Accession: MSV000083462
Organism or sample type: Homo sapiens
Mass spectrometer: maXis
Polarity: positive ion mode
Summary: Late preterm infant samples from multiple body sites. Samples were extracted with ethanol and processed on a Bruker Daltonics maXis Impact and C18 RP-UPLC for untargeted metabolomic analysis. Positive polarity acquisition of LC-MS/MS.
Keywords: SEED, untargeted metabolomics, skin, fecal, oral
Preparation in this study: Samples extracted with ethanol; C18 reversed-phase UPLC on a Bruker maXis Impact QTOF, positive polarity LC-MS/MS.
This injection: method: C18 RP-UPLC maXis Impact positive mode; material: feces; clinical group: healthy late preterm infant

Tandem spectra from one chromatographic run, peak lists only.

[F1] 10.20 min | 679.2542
Mz: 337.1059, ab: 0.48 | Mz: 338.1085, ab: 0.09 | Mz: 365.1372, ab: 1.00 | Mz: 366.1409, ab: 0.26

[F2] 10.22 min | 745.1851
Mz: 117.0914, ab: 0.06 | Mz: 175.1331, ab: 0.05 | Mz: 186.1230, ab: 0.05 | Mz: 380.2480, ab: 0.07 | Mz: 389.2517, ab: 0.05 | Mz: 409.2707, ab: 0.07 | Mz: 438.2842, ab: 0.08 | Mz: 447.2962, ab: 0.06 | Mz: 467.3101, ab: 0.07 | Mz: 496.3334, ab: 0.11 | Mz: 505.3376, ab: 0.08 | Mz: 525.3560, ab: 0.06 | Mz: 554.3688, ab: 0.04 | Mz: 563.3790, ab: 0.06 | Mz: 621.4177, ab: 0.08 | Mz: 679.4683, ab: 0.04 | Mz: 737.5008, ab: 0.06 | Mz: 745.1832, ab: 1.00

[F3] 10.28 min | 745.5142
Mz: 175.1346, ab: 0.09 | Mz: 186.1243, ab: 0.09 | Mz: 371.2403, ab: 0.09 | Mz: 380.2459, ab: 0.09 | Mz: 389.2507, ab: 0.15 | Mz: 409.2675, ab: 0.14 | Mz: 438.2932, ab: 0.14 | Mz: 447.2922, ab: 0.11 | Mz: 467.3109, ab: 0.12 | Mz: 467.8147, ab: 0.13 | Mz: 496.3307, ab: 0.22 | Mz: 505.3299, ab: 0.11 | Mz: 525.3488, ab: 0.10 | Mz: 525.8534, ab: 0.10 | Mz: 563.3793, ab: 0.12 | Mz: 679.4603, ab: 0.10 | Mz: 737.5040, ab: 0.12 | Mz: 745.5159, ab: 1.00

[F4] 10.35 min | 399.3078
Mz: 115.9658, ab: 0.12 | Mz: 116.9717, ab: 0.04 | Mz: 117.9593, ab: 0.07 | Mz: 144.1373, ab: 0.08 | Mz: 396.4215, ab: 0.42 | Mz: 396.4636, ab: 0.05 | Mz: 397.4251, ab: 0.19 | Mz: 399.3082, ab: 1.00

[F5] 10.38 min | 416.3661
Mz: 150.0683, ab: 0.19 | Mz: 151.0761, ab: 1.00 | Mz: 152.0809, ab: 0.17 | Mz: 177.0914, ab: 0.05 | Mz: 191.1073, ab: 0.18 | Mz: 416.3656, ab: 0.30

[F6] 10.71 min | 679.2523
Mz: 337.1039, ab: 0.57 | Mz: 338.1091, ab: 0.10 | Mz: 365.1379, ab: 1.00 | Mz: 366.1409, ab: 0.23

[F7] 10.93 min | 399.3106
Mz: 115.9639, ab: 0.12 | Mz: 116.9747, ab: 0.06 | Mz: 117.9605, ab: 0.06 | Mz: 133.9758, ab: 0.10 | Mz: 149.9897, ab: 0.06 | Mz: 397.3215, ab: 0.05 | Mz: 399.3097, ab: 1.00

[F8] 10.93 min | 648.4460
Mz: 117.0930, ab: 0.06 | Mz: 174.0730, ab: 0.06 | Mz: 307.1058, ab: 0.06 | Mz: 331.2079, ab: 0.06 | Mz: 337.1045, ab: 1.00 | Mz: 338.1087, ab: 0.13 | Mz: 351.2278, ab: 0.05 | Mz: 380.2522, ab: 0.06 | Mz: 389.2524, ab: 0.10 | Mz: 409.2682, ab: 0.05 | Mz: 438.2870, ab: 0.07 | Mz: 438.7921, ab: 0.07 | Mz: 467.3151, ab: 0.05 | Mz: 467.8195, ab: 0.05 | Mz: 505.3358, ab: 0.12 | Mz: 563.3755, ab: 0.05 | Mz: 621.4078, ab: 0.06 | Mz: 648.4448, ab: 0.97

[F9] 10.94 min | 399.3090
Mz: 115.9648, ab: 0.10 | Mz: 116.9717, ab: 0.06 | Mz: 133.9758, ab: 0.06 | Mz: 311.9472, ab: 0.04 | Mz: 331.9550, ab: 0.04 | Mz: 399.3080, ab: 1.00

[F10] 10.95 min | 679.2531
Mz: 337.1045, ab: 0.47 | Mz: 338.1097, ab: 0.06 | Mz: 365.1356, ab: 1.00 | Mz: 366.1380, ab: 0.19

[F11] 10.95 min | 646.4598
Mz: 117.0925, ab: 0.34 | Mz: 175.1366, ab: 0.16 | Mz: 186.1232, ab: 0.17 | Mz: 313.1996, ab: 0.18 | Mz: 331.2112, ab: 0.20 | Mz: 337.1033, ab: 1.00 | Mz: 371.2411, ab: 0.17 | Mz: 380.2492, ab: 0.20 | Mz: 389.2533, ab: 0.36 | Mz: 409.2703, ab: 0.18 | Mz: 438.2941, ab: 0.23 | Mz: 447.2926, ab: 0.53 | Mz: 467.3060, ab: 0.20 | Mz: 467.8211, ab: 0.18 | Mz: 505.3359, ab: 0.30 | Mz: 525.3497, ab: 0.21 | Mz: 563.3832, ab: 0.35 | Mz: 621.4178, ab: 0.45

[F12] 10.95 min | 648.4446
Mz: 117.0904, ab: 0.06 | Mz: 203.0924, ab: 0.07 | Mz: 233.1132, ab: 0.05 | Mz: 337.1059, ab: 0.69 | Mz: 338.1096, ab: 0.10 | Mz: 351.2257, ab: 0.06 | Mz: 389.2547, ab: 0.09 | Mz: 409.2642, ab: 0.04 | Mz: 438.2897, ab: 0.12 | Mz: 438.7978, ab: 0.04 | Mz: 447.2920, ab: 0.08 | Mz: 467.3132, ab: 0.06 | Mz: 496.3343, ab: 0.04 | Mz: 496.8324, ab: 0.04 | Mz: 563.3725, ab: 0.06 | Mz: 564.3794, ab: 0.04 | Mz: 621.4193, ab: 0.08 | Mz: 648.4455, ab: 1.00

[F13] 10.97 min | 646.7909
Mz: 117.0911, ab: 0.16 | Mz: 157.1252, ab: 0.12 | Mz: 174.0714, ab: 0.16 | Mz: 183.0800, ab: 0.10 | Mz: 186.1240, ab: 0.14 | Mz: 233.1699, ab: 0.10 | Mz: 261.1388, ab: 0.10 | Mz: 337.1063, ab: 1.00 | Mz: 371.2383, ab: 0.10 | Mz: 380.2469, ab: 0.11 | Mz: 389.2512, ab: 0.34 | Mz: 438.2862, ab: 0.17 | Mz: 447.2907, ab: 0.16 | Mz: 467.3116, ab: 0.18 | Mz: 467.8133, ab: 0.11 | Mz: 505.3330, ab: 0.22 | Mz: 525.8620, ab: 0.11 | Mz: 621.4291, ab: 0.26

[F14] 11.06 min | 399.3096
Mz: 115.9641, ab: 0.20 | Mz: 116.9731, ab: 0.11 | Mz: 117.9583, ab: 0.06 | Mz: 133.9749, ab: 0.06 | Mz: 135.1188, ab: 0.06 | Mz: 147.1164, ab: 0.12 | Mz: 161.1353, ab: 0.06 | Mz: 396.4186, ab: 0.06 | Mz: 397.3776, ab: 0.06 | Mz: 399.3085, ab: 1.00

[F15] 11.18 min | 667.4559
Mz: 175.1338, ab: 0.06 | Mz: 351.2260, ab: 0.05 | Mz: 380.2512, ab: 0.05 | Mz: 389.2490, ab: 0.05 | Mz: 409.7747, ab: 0.05 | Mz: 438.2926, ab: 0.10 | Mz: 447.2869, ab: 0.04 | Mz: 467.3108, ab: 0.07 | Mz: 496.3433, ab: 0.04 | Mz: 496.8375, ab: 0.08 | Mz: 505.3325, ab: 0.09 | Mz: 525.3610, ab: 0.05 | Mz: 563.3889, ab: 0.06 | Mz: 583.3964, ab: 0.06 | Mz: 621.4130, ab: 0.08 | Mz: 667.4575, ab: 1.00

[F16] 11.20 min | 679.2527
Mz: 337.1054, ab: 0.40 | Mz: 338.1057, ab: 0.11 | Mz: 365.1371, ab: 1.00 | Mz: 366.1399, ab: 0.20

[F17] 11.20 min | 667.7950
Mz: 115.9655, ab: 0.04 | Mz: 157.1027, ab: 0.05 | Mz: 380.2431, ab: 0.08 | Mz: 389.2511, ab: 0.12 | Mz: 409.2630, ab: 0.08 | Mz: 438.2899, ab: 0.12 | Mz: 447.2927, ab: 0.10 | Mz: 467.3134, ab: 0.05 | Mz: 496.3305, ab: 0.05 | Mz: 496.8394, ab: 0.05 | Mz: 505.3374, ab: 0.10 | Mz: 545.3697, ab: 0.04 | Mz: 554.3682, ab: 0.04 | Mz: 563.3820, ab: 0.05 | Mz: 564.3781, ab: 0.05 | Mz: 621.4217, ab: 0.04 | Mz: 622.4139, ab: 0.04 | Mz: 667.7925, ab: 1.00

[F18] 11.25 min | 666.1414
Mz: 117.0912, ab: 0.54 | Mz: 175.1359, ab: 0.59 | Mz: 186.1256, ab: 0.35 | Mz: 233.1745, ab: 0.38 | Mz: 331.2088, ab: 0.37 | Mz: 351.2235, ab: 0.31 | Mz: 389.2533, ab: 0.84 | Mz: 409.2660, ab: 0.57 | Mz: 409.7697, ab: 0.43 | Mz: 438.2869, ab: 0.68 | Mz: 447.2899, ab: 1.00 | Mz: 467.3101, ab: 0.42 | Mz: 467.8137, ab: 0.32 | Mz: 496.3302, ab: 0.39 | Mz: 505.3335, ab: 0.55 | Mz: 563.3740, ab: 0.47 | Mz: 564.3836, ab: 0.46 | Mz: 621.4161, ab: 0.58

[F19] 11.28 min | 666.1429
Mz: 99.0839, ab: 0.39 | Mz: 186.1248, ab: 0.83 | Mz: 233.1726, ab: 0.41 | Mz: 313.2002, ab: 0.43 | Mz: 331.2107, ab: 0.43 | Mz: 380.2456, ab: 1.00 | Mz: 389.2498, ab: 0.69 | Mz: 409.2666, ab: 0.89 | Mz: 409.7762, ab: 0.48 | Mz: 438.2889, ab: 0.96 | Mz: 447.2976, ab: 0.87 | Mz: 467.3090, ab: 0.42 | Mz: 467.8134, ab: 0.38 | Mz: 496.3330, ab: 0.52 | Mz: 505.3342, ab: 0.76 | Mz: 563.3842, ab: 0.83 | Mz: 621.4180, ab: 0.95 | Mz: 622.4297, ab: 0.41

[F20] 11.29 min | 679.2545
Mz: 337.1066, ab: 0.47 | Mz: 338.1091, ab: 0.09 | Mz: 365.1370, ab: 1.00 | Mz: 366.1403, ab: 0.22

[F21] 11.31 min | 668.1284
Mz: 117.0922, ab: 0.12 | Mz: 175.1329, ab: 0.08 | Mz: 233.1743, ab: 0.05 | Mz: 380.2482, ab: 0.08 | Mz: 389.2511, ab: 0.11 | Mz: 390.2594, ab: 0.05 | Mz: 409.2679, ab: 0.11 | Mz: 438.2910, ab: 0.16 | Mz: 438.7892, ab: 0.06 | Mz: 447.2927, ab: 0.12 | Mz: 467.3109, ab: 0.11 | Mz: 467.8124, ab: 0.08 | Mz: 496.3319, ab: 0.10 | Mz: 505.3339, ab: 0.07 | Mz: 563.3786, ab: 0.15 | Mz: 583.4023, ab: 0.05 | Mz: 621.4211, ab: 0.18 | Mz: 668.1259, ab: 1.00

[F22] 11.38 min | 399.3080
Mz: 115.9637, ab: 0.16 | Mz: 116.9721, ab: 0.05 | Mz: 117.9589, ab: 0.06 | Mz: 133.9738, ab: 0.11 | Mz: 149.9861, ab: 0.06 | Mz: 331.9590, ab: 0.05 | Mz: 352.6793, ab: 0.08 | Mz: 373.9605, ab: 0.05 | Mz: 399.3077, ab: 1.00

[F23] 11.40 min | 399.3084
Mz: 115.9649, ab: 0.11 | Mz: 117.9637, ab: 0.05 | Mz: 151.9836, ab: 0.04 | Mz: 173.0098, ab: 0.04 | Mz: 379.3186, ab: 0.05 | Mz: 397.2954, ab: 0.04 | Mz: 397.3220, ab: 0.05 | Mz: 399.3081, ab: 1.00

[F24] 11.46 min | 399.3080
Mz: 115.9647, ab: 0.13 | Mz: 116.9755, ab: 0.05 | Mz: 117.9590, ab: 0.05 | Mz: 399.3081, ab: 1.00

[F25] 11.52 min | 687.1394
Mz: 117.0915, ab: 0.05 | Mz: 175.1330, ab: 0.04 | Mz: 313.2004, ab: 0.03 | Mz: 342.2203, ab: 0.03 | Mz: 351.2264, ab: 0.03 | Mz: 380.2476, ab: 0.04 | Mz: 389.2491, ab: 0.04 | Mz: 409.2664, ab: 0.04 | Mz: 438.2980, ab: 0.03 | Mz: 447.2915, ab: 0.09 | Mz: 467.3092, ab: 0.05 | Mz: 496.3328, ab: 0.09 | Mz: 505.3381, ab: 0.08 | Mz: 525.3532, ab: 0.04 | Mz: 621.4269, ab: 0.03 | Mz: 679.4612, ab: 0.06 | Mz: 680.4780, ab: 0.03 | Mz: 687.1380, ab: 1.00

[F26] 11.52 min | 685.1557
Mz: 175.1326, ab: 0.45 | Mz: 351.2269, ab: 0.31 | Mz: 380.7577, ab: 0.28 | Mz: 389.2486, ab: 0.80 | Mz: 409.2670, ab: 0.89 | Mz: 410.2747, ab: 0.40 | Mz: 429.2841, ab: 0.38 | Mz: 438.2845, ab: 1.00 | Mz: 447.2883, ab: 0.57 | Mz: 467.3101, ab: 0.36 | Mz: 487.3272, ab: 0.29 | Mz: 496.3380, ab: 0.36 | Mz: 505.3315, ab: 0.68 | Mz: 525.3506, ab: 0.34 | Mz: 563.3865, ab: 0.31 | Mz: 621.4244, ab: 0.66 | Mz: 679.4602, ab: 0.59 | Mz: 680.4675, ab: 0.40

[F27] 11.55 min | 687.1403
Mz: 99.0818, ab: 0.03 | Mz: 313.1990, ab: 0.03 | Mz: 351.2339, ab: 0.03 | Mz: 371.2430, ab: 0.04 | Mz: 380.2490, ab: 0.05 | Mz: 389.2520, ab: 0.05 | Mz: 409.2677, ab: 0.04 | Mz: 438.2878, ab: 0.08 | Mz: 447.2909, ab: 0.12 | Mz: 496.3342, ab: 0.05 | Mz: 496.8297, ab: 0.04 | Mz: 505.3322, ab: 0.03 | Mz: 525.3596, ab: 0.05 | Mz: 525.8651, ab: 0.03 | Mz: 563.3699, ab: 0.05 | Mz: 621.4189, ab: 0.04 | Mz: 679.4649, ab: 0.07 | Mz: 687.1421, ab: 1.00

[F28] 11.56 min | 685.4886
Mz: 117.0905, ab: 0.39 | Mz: 186.1245, ab: 0.50 | Mz: 244.1672, ab: 0.38 | Mz: 331.2103, ab: 0.43 | Mz: 380.2507, ab: 0.56 | Mz: 389.2564, ab: 0.65 | Mz: 409.2644, ab: 0.76 | Mz: 438.2899, ab: 1.00 | Mz: 447.3023, ab: 0.66 | Mz: 467.3065, ab: 0.57 | Mz: 496.3412, ab: 0.55 | Mz: 496.8319, ab: 0.56 | Mz: 505.3352, ab: 0.98 | Mz: 525.3511, ab: 0.47 | Mz: 563.3758, ab: 0.64 | Mz: 564.3794, ab: 0.43 | Mz: 621.4192, ab: 0.76 | Mz: 679.4528, ab: 0.86

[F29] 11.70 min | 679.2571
Mz: 252.2673, ab: 0.04 | Mz: 264.2700, ab: 0.49 | Mz: 265.2708, ab: 0.10 | Mz: 282.2737, ab: 0.04 | Mz: 292.3007, ab: 0.04 | Mz: 337.1039, ab: 0.50 | Mz: 338.1091, ab: 0.08 | Mz: 365.1370, ab: 1.00 | Mz: 366.1408, ab: 0.24 | Mz: 438.2906, ab: 0.05

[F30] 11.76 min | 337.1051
Mz: 135.9699, ab: 0.05 | Mz: 335.1786, ab: 0.12 | Mz: 337.1054, ab: 1.00

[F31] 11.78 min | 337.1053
Mz: 115.9654, ab: 0.08 | Mz: 335.1810, ab: 0.12 | Mz: 337.1054, ab: 1.00

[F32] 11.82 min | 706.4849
Mz: 365.1370, ab: 1.00 | Mz: 366.1445, ab: 0.16 | Mz: 389.2608, ab: 0.05 | Mz: 409.2676, ab: 0.08 | Mz: 438.2995, ab: 0.05 | Mz: 438.7916, ab: 0.08 | Mz: 448.2946, ab: 0.06 | Mz: 467.3036, ab: 0.07 | Mz: 467.8090, ab: 0.06 | Mz: 525.3501, ab: 0.05 | Mz: 554.3708, ab: 0.05 | Mz: 621.4211, ab: 0.09 | Mz: 679.4620, ab: 0.06 | Mz: 706.4875, ab: 0.86

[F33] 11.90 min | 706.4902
Mz: 81.0318, ab: 0.03 | Mz: 117.0918, ab: 0.03 | Mz: 157.1249, ab: 0.03 | Mz: 365.1351, ab: 0.43 | Mz: 366.1427, ab: 0.10 | Mz: 380.2520, ab: 0.04 | Mz: 409.7644, ab: 0.05 | Mz: 438.2901, ab: 0.06 | Mz: 447.2962, ab: 0.05 | Mz: 448.3029, ab: 0.03 | Mz: 467.8068, ab: 0.03 | Mz: 496.3274, ab: 0.05 | Mz: 505.3401, ab: 0.04 | Mz: 554.3738, ab: 0.04 | Mz: 563.3804, ab: 0.03 | Mz: 679.4631, ab: 0.04 | Mz: 680.4584, ab: 0.02 | Mz: 706.4866, ab: 1.00

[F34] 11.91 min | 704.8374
Mz: 115.0778, ab: 0.06 | Mz: 117.0900, ab: 0.07 | Mz: 175.1310, ab: 0.09 | Mz: 186.1251, ab: 0.09 | Mz: 342.7227, ab: 0.06 | Mz: 365.1361, ab: 1.00 | Mz: 366.1422, ab: 0.15 | Mz: 371.2405, ab: 0.07 | Mz: 389.2531, ab: 0.09 | Mz: 438.2832, ab: 0.08 | Mz: 438.7922, ab: 0.07 | Mz: 447.2941, ab: 0.09 | Mz: 467.3108, ab: 0.11 | Mz: 496.3361, ab: 0.12 | Mz: 525.8602, ab: 0.07 | Mz: 563.3715, ab: 0.08 | Mz: 621.4183, ab: 0.20 | Mz: 679.4532, ab: 0.15

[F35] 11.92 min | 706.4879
Mz: 365.1361, ab: 0.42 | Mz: 366.1372, ab: 0.08 | Mz: 380.2485, ab: 0.05 | Mz: 389.2500, ab: 0.04 | Mz: 409.2749, ab: 0.05 | Mz: 438.2894, ab: 0.05 | Mz: 438.7914, ab: 0.03 | Mz: 447.2971, ab: 0.03 | Mz: 467.3053, ab: 0.04 | Mz: 496.3320, ab: 0.05 | Mz: 525.3646, ab: 0.03 | Mz: 554.3785, ab: 0.03 | Mz: 563.3749, ab: 0.03 | Mz: 583.3967, ab: 0.03 | Mz: 621.4175, ab: 0.05 | Mz: 679.4620, ab: 0.05 | Mz: 680.4480, ab: 0.03 | Mz: 706.4869, ab: 1.00

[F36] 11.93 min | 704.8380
Mz: 175.1335, ab: 0.16 | Mz: 215.1481, ab: 0.08 | Mz: 365.1361, ab: 1.00 | Mz: 366.1385, ab: 0.16 | Mz: 371.2456, ab: 0.13 | Mz: 389.2489, ab: 0.10 | Mz: 409.2695, ab: 0.14 | Mz: 438.2924, ab: 0.18 | Mz: 438.7910, ab: 0.09 | Mz: 447.2932, ab: 0.11 | Mz: 467.3084, ab: 0.15 | Mz: 496.3363, ab: 0.11 | Mz: 496.8350, ab: 0.11 | Mz: 505.3304, ab: 0.11 | Mz: 525.3592, ab: 0.08 | Mz: 563.3766, ab: 0.11 | Mz: 621.4303, ab: 0.16 | Mz: 679.4691, ab: 0.11

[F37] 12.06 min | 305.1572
Mz: 107.0500, ab: 0.05 | Mz: 303.1424, ab: 0.13 | Mz: 305.1564, ab: 1.00

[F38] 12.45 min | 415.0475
Mz: 105.0339, ab: 0.42 | Mz: 149.0598, ab: 1.00 | Mz: 150.0629, ab: 0.14 | Mz: 150.9855, ab: 0.11 | Mz: 168.9952, ab: 0.04 | Mz: 176.9990, ab: 0.05 | Mz: 195.0124, ab: 0.10 | Mz: 212.9845, ab: 0.15 | Mz: 220.9884, ab: 0.06 | Mz: 230.9944, ab: 0.07 | Mz: 238.9999, ab: 0.21 | Mz: 283.0262, ab: 0.27

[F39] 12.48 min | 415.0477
Mz: 105.0328, ab: 0.45 | Mz: 149.0598, ab: 1.00 | Mz: 150.0645, ab: 0.10 | Mz: 150.9844, ab: 0.12 | Mz: 168.9971, ab: 0.06 | Mz: 176.9988, ab: 0.05 | Mz: 195.0130, ab: 0.11 | Mz: 212.9852, ab: 0.16 | Mz: 238.9995, ab: 0.22 | Mz: 265.0158, ab: 0.12 | Mz: 283.0259, ab: 0.21 | Mz: 284.0294, ab: 0.08
